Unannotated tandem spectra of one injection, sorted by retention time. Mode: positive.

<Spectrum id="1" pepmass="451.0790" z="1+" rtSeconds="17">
<mz>225.0091 229.0049 237.0093 241.0044 243.0204 249.0092 255.0201 259.0153 267.0202 271.0147 273.0309 279.0200 285.0308 289.0266 297.0311 303.0418 315.0410 327.0413 339.0415 345.0524 357.0516 405.0731</mz>
<intensity>56 75 173 165 288 51 999 63 591 71 105 61 444 53 266 159 143 186 64 191 102 52</intensity>
</Spectrum>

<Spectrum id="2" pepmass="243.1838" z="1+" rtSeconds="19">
<mz>104.1070 119.0190 143.0190 155.0192 161.0298 162.9942 186.9939 189.0095 190.9888 191.9898 192.9862 201.0600 201.9738 203.0246 205.0043 218.9840 219.0180 219.9849 220.9814 229.0042 231.0209 233.0355</mz>
<intensity>999 62 41 32 38 84 43 47 143 85 59 41 65 53 66 73 45 622 236 50 59 84</intensity>
</Spectrum>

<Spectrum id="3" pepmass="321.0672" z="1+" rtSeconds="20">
<mz>143.0189 152.0708 155.0190 161.0295 173.0298 201.0244 213.0242 219.0352 231.0353 242.0511 249.0457 261.0452 321.0680</mz>
<intensity>50 45 44 42 75 591 180 999 186 35 103 37 78</intensity>
</Spectrum>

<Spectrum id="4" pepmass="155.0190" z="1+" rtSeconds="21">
<mz>77.0085 100.0243 101.0084 103.0242 105.0033 113.0083 118.0352 119.0190 131.0190 132.0195 133.0344 134.0569 137.0297 137.0708 145.0346 147.0503 149.0296 150.0306 155.0190</mz>
<intensity>30 115 85 43 92 141 43 370 999 142 66 32 43 33 85 42 147 35 307</intensity>
</Spectrum>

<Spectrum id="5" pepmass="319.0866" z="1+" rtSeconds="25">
<mz>143.0188 155.0195 171.0491 173.0291 173.0660 175.0453 185.0657 199.0451 211.0448 217.0560 229.0558 235.0678 240.0724 241.0561 247.0663 259.0691</mz>
<intensity>30 34 33 46 136 75 38 626 150 999 206 31 59 31 71 35</intensity>
</Spectrum>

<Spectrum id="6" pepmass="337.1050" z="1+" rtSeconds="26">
<mz>128.8937 137.0605 193.0027 217.0033 217.0382 227.1078 304.9799 337.1047</mz>
<intensity>41 43 67 85 144 55 41 999</intensity>
</Spectrum>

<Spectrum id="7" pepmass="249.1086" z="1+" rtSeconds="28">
<mz>85.0285 97.0284 129.0034 143.0188 147.0139 155.0193 159.0138 161.0293 173.0297 177.0246 185.0277 185.1116 189.0242 201.0606 203.0766 208.0818 219.0719 221.0873 226.0928 244.1033</mz>
<intensity>62 35 83 67 202 53 68 69 91 62 31 54 103 77 129 46 58 197 999 884</intensity>
</Spectrum>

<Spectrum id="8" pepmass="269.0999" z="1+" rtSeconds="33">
<mz>70.0654 73.0526 114.0912 124.0868 167.0704 179.1552 248.8912 251.1415 269.0991</mz>
<intensity>37 33 50 50 58 61 42 78 999</intensity>
</Spectrum>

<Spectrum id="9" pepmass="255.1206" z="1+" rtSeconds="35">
<mz>53.0352 68.0461 68.8930 70.0655 76.0021 83.0489 84.0537 84.0809 104.8668 104.9317 126.0556 130.0862 137.0596 160.0763 177.0553 191.1177 227.1389 237.0756 253.1303 255.1206</mz>
<intensity>28 30 30 34 29 33 29 102 28 30 53 63 40 73 48 105 86 74 37 999</intensity>
</Spectrum>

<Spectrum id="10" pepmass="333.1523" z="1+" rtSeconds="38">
<mz>53.9968 65.0619 87.9936 96.0554 122.0577 137.0598 167.0699 268.1298 333.1512</mz>
<intensity>51 44 50 56 54 117 70 54 999</intensity>
</Spectrum>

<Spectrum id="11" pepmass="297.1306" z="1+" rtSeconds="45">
<mz>199.0654 217.0755 239.0215 253.0009 257.0333 267.1209 269.0323 285.0282 287.0120 287.0432 297.1313</mz>
<intensity>58 64 54 64 185 34 47 73 32 76 999</intensity>
</Spectrum>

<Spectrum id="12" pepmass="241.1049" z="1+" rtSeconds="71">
<mz>84.0811 149.8410 181.0866 194.0485 223.0946 231.0378 241.1051</mz>
<intensity>77 58 109 52 193 63 999</intensity>
</Spectrum>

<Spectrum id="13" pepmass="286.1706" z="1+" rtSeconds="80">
<mz>98.9591 175.8139 227.0308 268.1598 286.1710</mz>
<intensity>62 66 97 135 999</intensity>
</Spectrum>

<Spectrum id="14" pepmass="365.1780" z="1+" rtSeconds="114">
<mz>72.9114 347.1679 365.1789</mz>
<intensity>40 999 917</intensity>
</Spectrum>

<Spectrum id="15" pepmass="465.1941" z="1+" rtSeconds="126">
<mz>57.9541 391.1627 465.1945</mz>
<intensity>75 113 999</intensity>
</Spectrum>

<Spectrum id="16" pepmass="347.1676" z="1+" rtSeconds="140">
<mz>105.8672 130.0041 138.0550 167.0341 207.0648 211.0757 226.0865 241.0969 251.1066 276.1852 287.1036 347.1680</mz>
<intensity>54 60 66 56 107 368 85 63 80 59 70 999</intensity>
</Spectrum>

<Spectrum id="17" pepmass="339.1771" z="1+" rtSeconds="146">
<mz>123.0438 223.0942 305.9618 321.1308 324.0829 339.1787</mz>
<intensity>38 24 22 40 60 999</intensity>
</Spectrum>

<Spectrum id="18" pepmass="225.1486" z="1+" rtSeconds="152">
<mz>71.0495 95.0491 97.1013 99.0441 107.0856 109.0649 111.0803 119.0856 121.1013 123.0806 125.0960 135.0806 137.0960 149.0962 165.1274 167.1072 179.1067 179.1434 189.1281 207.1018 207.1378 225.1459</mz>
<intensity>249 285 222 617 253 312 222 370 257 327 437 215 222 572 308 274 201 190 262 200 999 550</intensity>
</Spectrum>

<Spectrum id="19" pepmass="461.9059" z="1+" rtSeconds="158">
<mz>58.0657 72.0812 118.8774 289.9415 461.9066</mz>
<intensity>210 999 55 68 325</intensity>
</Spectrum>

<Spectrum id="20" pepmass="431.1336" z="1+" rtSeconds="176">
<mz>225.0211 243.0313 261.0422 279.0524 284.0575 413.1248 431.1338</mz>
<intensity>40 58 999 54 34 181 288</intensity>
</Spectrum>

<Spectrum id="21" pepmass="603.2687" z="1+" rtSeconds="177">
<mz>108.0760 141.1476 227.0601 245.0698 263.0808 296.0510 341.2268 348.2945 365.9960 409.4380 415.1645</mz>
<intensity>44 44 122 655 537 52 64 48 53 45 999</intensity>
</Spectrum>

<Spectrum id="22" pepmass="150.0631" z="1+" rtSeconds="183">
<mz>105.0333 106.0365 150.0627</mz>
<intensity>236 800 999</intensity>
</Spectrum>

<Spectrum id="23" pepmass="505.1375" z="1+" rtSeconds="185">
<mz>163.0280 179.0016 197.0122 215.0227 249.0437 267.0542 285.0650 295.0491 311.0799 313.0596 459.1334</mz>
<intensity>58 91 423 172 32 754 215 999 54 132 48</intensity>
</Spectrum>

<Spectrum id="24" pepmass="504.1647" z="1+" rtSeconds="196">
<mz>263.0943 279.1255 292.0968 307.1204 367.1052 504.1654</mz>
<intensity>44 151 49 999 49 108</intensity>
</Spectrum>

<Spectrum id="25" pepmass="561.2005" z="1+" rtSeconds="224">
<mz>89.0598 133.0861 179.0016 197.0123 215.0230 237.0441 295.0858 313.0956 323.0805 341.0905</mz>
<intensity>47 30 61 434 186 30 398 131 999 100</intensity>
</Spectrum>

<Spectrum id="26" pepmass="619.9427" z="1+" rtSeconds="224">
<mz>58.0657 72.0812 159.0443 504.8802</mz>
<intensity>118 999 111 78</intensity>
</Spectrum>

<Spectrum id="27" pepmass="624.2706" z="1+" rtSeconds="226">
<mz>307.0856 320.0931 321.0997 322.1079 334.1074 335.1155 336.1241 499.1862 500.1951 624.2721</mz>
<intensity>52 32 74 999 203 55 51 169 351 473</intensity>
</Spectrum>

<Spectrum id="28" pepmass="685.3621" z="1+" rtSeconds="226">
<mz>179.0019 196.8571 197.0123 215.0230 237.0446 247.1295 277.0743 295.0859 313.0961 336.1219 337.1263 393.2093 407.0985 411.2216 429.2316 447.1692 447.2413 465.1803 465.2523 483.2643 515.1940 685.3630</mz>
<intensity>173 50 999 452 75 46 66 605 135 72 71 217 47 964 559 975 398 174 686 100 48 332</intensity>
</Spectrum>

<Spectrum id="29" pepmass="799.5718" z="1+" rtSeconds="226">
<mz>81.8759 89.0597 149.0595 337.2507 355.2635 373.2734 399.2713 619.8655 696.9926</mz>
<intensity>58 76 85 101 999 350 70 74 73</intensity>
</Spectrum>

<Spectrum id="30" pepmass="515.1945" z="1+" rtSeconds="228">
<mz>56.9654 179.0015 189.0435 191.0593 197.0123 207.0547 209.0700 215.0229 237.0438 295.0855 313.0960 399.1125 515.1937</mz>
<intensity>32 110 77 153 756 35 44 278 53 999 200 138 42</intensity>
</Spectrum>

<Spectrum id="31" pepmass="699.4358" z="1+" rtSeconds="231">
<mz>229.0751 247.0853 269.1063 333.1730 351.1851 369.1952 387.2057</mz>
<intensity>119 59 78 69 110 999 251</intensity>
</Spectrum>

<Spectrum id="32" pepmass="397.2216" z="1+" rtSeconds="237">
<mz>55.0548 67.0547 69.0702 79.0543 81.0702 83.0858 93.0701 95.0851 97.1014 107.0856 109.1013 125.0962 135.0802 153.0912 171.1024 175.0381 189.1123 227.1280 245.1159 245.1378 327.0841 397.2190</mz>
<intensity>200 222 53 106 136 180 112 61 713 310 163 999 114 199 188 107 847 393 150 198 60 891</intensity>
</Spectrum>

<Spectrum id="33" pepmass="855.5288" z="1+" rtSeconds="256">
<mz>411.2217 429.2313 447.2437 465.2527 466.2575 483.2632</mz>
<intensity>53 123 822 999 33 63</intensity>
</Spectrum>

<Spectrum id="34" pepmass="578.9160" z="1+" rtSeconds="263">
<mz>147.0441 189.0910 237.0546 265.0497 372.8219 390.9466 391.9542 560.9067</mz>
<intensity>550 135 88 999 771 46 298 45</intensity>
</Spectrum>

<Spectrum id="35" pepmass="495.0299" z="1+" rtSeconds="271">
<mz>131.0492 171.0805 221.0599 234.0677 235.0753 246.9252 249.0547 262.0626 263.0703 304.9308 307.0603 308.0680 388.9674 477.0198</mz>
<intensity>73 31 68 113 31 209 96 177 47 999 41 160 34 149</intensity>
</Spectrum>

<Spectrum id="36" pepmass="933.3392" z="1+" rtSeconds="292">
<mz>105.0336 149.0599 179.0016 197.0122 215.0228 223.0282 241.0382 267.0541 285.0645 327.0544 345.0653 347.0109 371.0803 389.0913 451.0370 469.0477 619.2253</mz>
<intensity>68 454 58 417 175 93 37 362 92 190 73 48 414 79 520 348 999</intensity>
</Spectrum>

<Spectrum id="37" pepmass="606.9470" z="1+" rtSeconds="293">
<mz>55.0548 131.0492 154.0861 171.0805 173.0963 217.9227 219.0802 221.0597 247.0755 249.0548 293.0814 372.8220 372.9721 373.9800 374.9514 375.9591 384.9724 416.8479 419.9854 588.9354</mz>
<intensity>33 555 40 78 92 38 51 147 430 706 58 999 41 160 48 247 31 283 47 47</intensity>
</Spectrum>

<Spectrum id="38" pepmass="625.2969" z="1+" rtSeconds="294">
<mz>91.0542 131.0856 213.0676 269.1299 325.1927 337.1041</mz>
<intensity>36 999 461 220 152 37</intensity>
</Spectrum>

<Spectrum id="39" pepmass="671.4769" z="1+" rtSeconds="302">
<mz>337.2048 355.2161 357.1455 373.2264 374.2303 391.2368 396.2421 671.4760</mz>
<intensity>112 902 89 999 38 117 47 188</intensity>
</Spectrum>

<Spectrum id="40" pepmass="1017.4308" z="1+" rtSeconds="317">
<mz>63.0487 64.9676 81.9269 105.0335 163.0754 172.9425 190.9543 197.0118 215.0221 237.0437 341.0687 349.1695 375.0428 399.1098 462.5652 479.0700 493.2873 501.3479 675.2878</mz>
<intensity>54 56 56 999 549 132 117 363 141 135 85 76 86 114 69 278 70 80 387</intensity>
</Spectrum>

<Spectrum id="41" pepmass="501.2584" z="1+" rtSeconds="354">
<mz>57.0703 158.9819 212.9608 215.0443 240.9552 258.9673 269.0546 271.0704 297.0497 315.0603 319.1377 327.1333 343.1279 345.1436 371.1240 389.1350 399.1902 401.2068 427.1858 443.3353 445.1963 501.2585</mz>
<intensity>8 23 8 186 12 62 11 18 13 9 12 24 51 26 82 19 100 39 79 21 125 999</intensity>
</Spectrum>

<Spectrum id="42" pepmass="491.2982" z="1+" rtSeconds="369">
<mz>57.0705 59.0497 67.0547 71.0858 81.0700 85.1013 87.0442 89.0598 91.9009 95.0857 107.0854 109.1012 133.0860 149.0598 149.0961 168.7945 192.2075 209.1183 211.0943 243.1368 341.8643 491.2975</mz>
<intensity>127 61 63 80 117 72 59 125 59 128 70 150 79 188 68 63 55 80 71 57 68 999</intensity>
</Spectrum>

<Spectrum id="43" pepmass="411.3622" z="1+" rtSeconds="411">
<mz>57.0704 69.0703 71.0858 81.0702 83.0856 93.0700 95.0854 97.1013 107.0857 109.1012 119.0858 121.1012 123.1168 135.1164 145.1011 147.1169 157.1014 159.1171 161.1325 173.1326 393.3555 411.3660</mz>
<intensity>156 157 101 307 302 79 208 159 127 150 92 79 81 81 79 149 146 157 151 75 181 999</intensity>
</Spectrum>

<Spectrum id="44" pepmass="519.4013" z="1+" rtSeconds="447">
<mz>113.0283 165.0916 202.8109 235.1297 319.2225 425.4660 519.4051</mz>
<intensity>72 56 55 266 283 67 999</intensity>
</Spectrum>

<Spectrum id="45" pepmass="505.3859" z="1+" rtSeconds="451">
<mz>59.0496 153.0519 172.9505 216.8319 216.9210 221.1151 311.6868 505.3872</mz>
<intensity>60 138 70 55 68 175 62 999</intensity>
</Spectrum>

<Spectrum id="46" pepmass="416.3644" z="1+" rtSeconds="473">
<mz>150.0676 151.0755 152.0834 164.0836 177.0906 191.1069 416.3650</mz>
<intensity>255 999 115 43 59 271 915</intensity>
</Spectrum>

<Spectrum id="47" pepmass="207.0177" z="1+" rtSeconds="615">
<mz>115.9641 116.9718 133.9746 156.9907 165.9910 184.0015</mz>
<intensity>999 49 425 68 83 168</intensity>
</Spectrum>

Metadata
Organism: Homo sapiens
Mass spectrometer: Q Exactive
Sample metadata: clinical group: Staphylococcus aureus device infection; method: C18 reverse phase, positive ESI, Q Exactive; material: feces swab; treatment: bacteriophage therapy with antibiotics; time: day 9; extract: ethanol-water (9:1)
Study: Bacteriophage
Repository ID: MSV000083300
